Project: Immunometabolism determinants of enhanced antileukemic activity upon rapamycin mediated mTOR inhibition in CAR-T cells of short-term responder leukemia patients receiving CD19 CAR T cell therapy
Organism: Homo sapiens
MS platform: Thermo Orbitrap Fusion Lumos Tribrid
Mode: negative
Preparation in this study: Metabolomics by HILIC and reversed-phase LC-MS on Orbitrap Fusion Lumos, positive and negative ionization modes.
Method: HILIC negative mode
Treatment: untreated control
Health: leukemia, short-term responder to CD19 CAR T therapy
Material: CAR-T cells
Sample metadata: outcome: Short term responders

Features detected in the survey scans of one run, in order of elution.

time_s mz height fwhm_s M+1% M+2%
578 334.034 1.5e5 6 19 -
578 115.921 1.2e5 17 - -
578 191.020 9.7e4 14 - -
578 173.045 7.4e4 9 - -
578 159.066 7.3e4 37 - -
578 155.010 6.3e4 5 - -
578 511.129 5.5e4 8 - -
578 305.037 5.2e4 10 - -
578 302.055 4.3e4 13 - -
579 323.064 4.1e5 11 12 -
579 100.934 2.6e5 14 - -
579 303.110 2.5e5 8 11 -
579 290.969 2.2e5 9 - -
579 429.125 2.1e5 8 16 -
579 369.113 1.7e5 7 17 -
579 341.966 8.6e4 9 - -
579 289.992 8.6e4 13 - -
579 145.051 7.1e4 23 - -
579 255.047 5.0e4 20 - -
579 233.062 5.0e4 10 - -
579 447.098 4.9e4 8 - -
579 451.117 4.1e4 7 - -
580 339.040 3.2e5 9 13 20
580 115.040 1.9e5 72 - -
580 72.009 7.0e4 8 - -
580 132.924 5.6e4 19 - -
580 398.124 5.0e4 9 - -
580 352.136 4.1e4 7 - -
580 263.052 2.7e5 11 - -
580 165.068 2.4e5 5 - -
580 165.088 7.3e4 8 - -
580 289.999 7.0e4 13 - -
580 215.092 5.0e4 35 - -
580 285.034 4.8e4 10 - -
580 326.039 4.5e4 11 - -
580 192.911 4.2e4 21 - -
581 435.143 1.4e5 8 20 -
581 287.979 4.6e4 9 - -
581 307.086 7.5e4 13 - -
581 116.934 4.9e4 8 - -
